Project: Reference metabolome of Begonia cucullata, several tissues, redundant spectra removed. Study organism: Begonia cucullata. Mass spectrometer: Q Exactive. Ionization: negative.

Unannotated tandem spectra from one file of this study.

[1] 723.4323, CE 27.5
mz,intensity
59.0138,5
71.0138,4
83.0502,4
101.0245,3
209.1183,75
210.1216,5
211.1339,5
227.1290,9
235.0824,6
253.0928,11
277.2172,100
278.2206,11
293.2124,3

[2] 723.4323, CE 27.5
mz,intensity
83.0502,5
163.1128,4
209.1181,100
210.1215,6
227.1287,9
253.0925,7
277.2170,48
278.2206,5

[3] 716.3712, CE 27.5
mz,intensity
61.9883,100

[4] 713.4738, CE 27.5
mz,intensity
677.4985,2
713.4731,100

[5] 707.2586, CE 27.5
mz,intensity
59.0137,6
61.9884,9
71.0137,4
85.0295,5
96.9601,9
98.9559,3
99.9259,21
113.0244,4
115.9208,42
116.9286,100
117.9290,5
126.9050,5
309.2062,3
407.1884,3
567.2263,4
585.2365,19
663.2704,9
707.2498,16

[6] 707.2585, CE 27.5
mz,intensity
61.9883,4
96.9602,6
99.9258,22
115.9208,41
116.9286,100
117.9287,4
309.2073,4
567.2249,4
585.2366,14
663.2685,8
707.2587,18

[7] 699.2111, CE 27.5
mz,intensity
99.9258,10
116.9286,100
117.9287,5

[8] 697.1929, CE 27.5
mz,intensity
99.9258,10
116.9286,100
117.9287,5

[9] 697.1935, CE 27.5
mz,intensity
99.9258,10
116.9286,100
117.9287,5

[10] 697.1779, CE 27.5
mz,intensity
59.0138,100
61.9883,18
85.0298,4
116.9285,5

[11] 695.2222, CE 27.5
mz,intensity
99.9258,11
116.9286,100
117.9287,5

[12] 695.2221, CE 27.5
mz,intensity
99.9258,10
116.9286,100
117.9287,5

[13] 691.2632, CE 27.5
mz,intensity
96.9601,12
99.9259,16
115.9208,36
116.9286,100
117.9289,5
409.2052,4
569.2433,4
605.2662,4
611.2504,3
647.2741,8
691.2642,24

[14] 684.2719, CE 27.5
mz,intensity
61.9883,100

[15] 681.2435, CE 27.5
mz,intensity
59.0138,4
71.0138,3
99.9258,10
116.9286,100
117.9287,5
223.1338,11
397.1346,8
415.1463,3
621.2760,4

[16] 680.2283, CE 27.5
mz,intensity
78.9591,5
79.9574,3
96.9601,100
116.9286,24
117.9287,8

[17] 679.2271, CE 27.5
mz,intensity
99.9258,9
116.9286,100
117.9287,5

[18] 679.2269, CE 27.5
mz,intensity
96.9601,6
99.9258,10
116.9286,100
117.9287,5

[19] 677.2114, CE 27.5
mz,intensity
99.9258,9
116.9286,100
117.9288,5

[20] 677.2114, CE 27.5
mz,intensity
99.9258,9
116.9286,100
117.9287,5

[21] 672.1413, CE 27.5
mz,intensity
61.9882,4
85.0295,3
151.0038,10
178.9988,4
243.0303,7
255.0298,20
271.0246,38
272.0282,4
300.0275,84
301.0345,29
609.1458,100
610.1490,12

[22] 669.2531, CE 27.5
mz,intensity
60.9931,16
61.9883,4
88.9880,100

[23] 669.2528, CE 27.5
mz,intensity
60.9931,16
61.9883,3
88.9881,100

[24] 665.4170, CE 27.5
mz,intensity
204.0301,2
218.0455,3
226.0377,6
239.0463,2
240.0536,2
241.0617,2
254.0683,2
255.0770,3
267.0414,7
267.0772,5
267.1129,4
269.0924,2
280.0483,2
281.0556,4
281.0915,2
282.0648,5
283.0715,4
283.1073,2
295.0721,16
296.0798,2
299.0671,2
309.0874,5
310.0941,4
311.1031,13
315.0991,5
337.0820,5
633.3884,4
665.4170,100

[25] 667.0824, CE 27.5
mz,intensity
79.9573,3
85.0295,7
96.9601,100
129.0194,4
197.0454,3

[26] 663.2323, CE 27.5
mz,intensity
99.9258,11
116.9286,100
117.9287,5

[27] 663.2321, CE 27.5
mz,intensity
99.9258,10
116.9286,100
117.9287,5

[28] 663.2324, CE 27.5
mz,intensity
99.9258,11
116.9286,100
117.9287,4

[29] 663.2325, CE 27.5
mz,intensity
99.9258,10
116.9286,100
117.9287,5

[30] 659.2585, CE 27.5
mz,intensity
78.9591,5
79.9574,4
96.9601,100

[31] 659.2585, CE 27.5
mz,intensity
78.9590,7
96.9601,100

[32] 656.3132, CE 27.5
mz,intensity
61.9883,100

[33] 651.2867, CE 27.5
mz,intensity
60.9930,16
88.9880,100

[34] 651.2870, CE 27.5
mz,intensity
60.9931,16
88.9881,100

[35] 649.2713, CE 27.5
mz,intensity
60.9930,14
88.9881,100
116.9286,5
291.1967,7
309.2068,9

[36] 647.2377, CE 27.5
mz,intensity
99.9258,11
116.9286,100
117.9288,5

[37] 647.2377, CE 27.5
mz,intensity
99.9259,10
116.9286,100
117.9287,5

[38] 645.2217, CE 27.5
mz,intensity
61.9883,8
99.9259,11
116.9286,100
117.9287,5

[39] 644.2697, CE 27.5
mz,intensity
61.9883,100
96.9601,3

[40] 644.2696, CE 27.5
mz,intensity
61.9883,100

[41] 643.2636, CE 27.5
mz,intensity
61.9883,6
78.9591,7
79.9574,4
96.9602,100

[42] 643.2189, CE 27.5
mz,intensity
61.9883,100
71.0138,5
78.9859,3
79.9575,7
80.9652,32
85.0296,6
94.9808,8
96.9601,8
152.9860,3
164.9863,5
225.0071,9
607.2430,3
643.2193,48

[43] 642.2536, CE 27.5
mz,intensity
61.9883,100

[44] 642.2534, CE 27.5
mz,intensity
61.9883,100

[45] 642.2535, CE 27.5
mz,intensity
61.9883,100

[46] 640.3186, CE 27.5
mz,intensity
61.9883,100

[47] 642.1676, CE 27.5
mz,intensity
61.9883,100

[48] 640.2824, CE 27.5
mz,intensity
61.9883,100

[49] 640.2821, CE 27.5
mz,intensity
61.9883,100

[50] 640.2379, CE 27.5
mz,intensity
61.9883,100

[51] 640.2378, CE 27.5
mz,intensity
61.9883,100
